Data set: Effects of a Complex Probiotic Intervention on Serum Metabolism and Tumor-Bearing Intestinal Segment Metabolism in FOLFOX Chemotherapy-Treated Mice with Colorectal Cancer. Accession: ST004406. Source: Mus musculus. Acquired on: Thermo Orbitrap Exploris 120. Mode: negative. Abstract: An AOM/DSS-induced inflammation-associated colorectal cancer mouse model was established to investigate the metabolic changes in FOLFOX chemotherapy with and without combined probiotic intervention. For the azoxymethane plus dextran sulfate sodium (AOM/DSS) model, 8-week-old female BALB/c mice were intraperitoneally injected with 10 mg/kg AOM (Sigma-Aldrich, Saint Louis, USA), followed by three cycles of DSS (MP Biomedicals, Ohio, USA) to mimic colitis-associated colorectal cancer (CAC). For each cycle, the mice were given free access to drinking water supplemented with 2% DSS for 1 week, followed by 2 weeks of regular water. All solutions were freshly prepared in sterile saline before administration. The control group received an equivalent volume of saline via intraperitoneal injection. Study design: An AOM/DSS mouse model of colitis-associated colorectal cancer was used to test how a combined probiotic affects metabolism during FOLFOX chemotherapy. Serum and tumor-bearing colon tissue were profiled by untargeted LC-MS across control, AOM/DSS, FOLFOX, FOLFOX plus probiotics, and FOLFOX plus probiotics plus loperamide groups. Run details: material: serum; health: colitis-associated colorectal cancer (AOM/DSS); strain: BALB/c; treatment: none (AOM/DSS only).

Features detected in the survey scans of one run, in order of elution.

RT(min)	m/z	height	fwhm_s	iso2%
0.13	143.071	2.5e4	9	-
0.19	248.972	2.2e5	3	-
0.22	109.029	1.6e6	4	-
0.22	234.973	1.1e6	5	-
0.23	291.035	1.4e6	3	-
0.23	335.022	1.4e6	3	-
0.23	351.053	1.3e6	3	-
0.23	309.173	1.2e6	2	-
0.24	507.314	1.6e6	3	-
0.24	301.037	1.4e6	3	-
0.24	253.017	1.3e6	3	-
0.24	495.312	1.1e6	4	-
0.25	215.996	7.6e5	3	-
0.26	294.004	1.4e6	3	-
0.27	427.178	1.1e6	3	-
0.31	199.169	1.2e6	3	-
0.32	157.123	1.5e6	5	-
0.32	73.029	1.1e6	10	-
0.34	146.965	1.8e6	5	-
0.35	1112.819	1.6e6	3	-
0.35	1114.834	1.3e6	3	-
0.36	334.081	1.7e6	4	-
0.36	630.456	1.5e6	3	-
0.36	601.457	1.3e6	3	-
0.36	625.446	1.3e6	3	-
0.36	352.222	9.3e5	6	-
0.38	298.281	1.8e6	6	-
0.40	173.071	1.8e6	4	-
0.40	112.985	1.0e6	47	-
0.41	148.040	1.8e6	3	-
0.42	1076.784	1.8e6	2	-
0.43	309.205	1.2e6	2	-
0.43	748.520	1.2e6	2	-
0.43	503.409	1.1e6	4	-
0.43	231.076	8.7e5	3	-
0.43	901.542	7.3e5	9	-
0.43	211.133	6.8e5	5	-
0.44	279.159	1.6e6	3	-
0.44	263.164	1.2e6	3	-
0.44	531.440	1.2e6	5	-
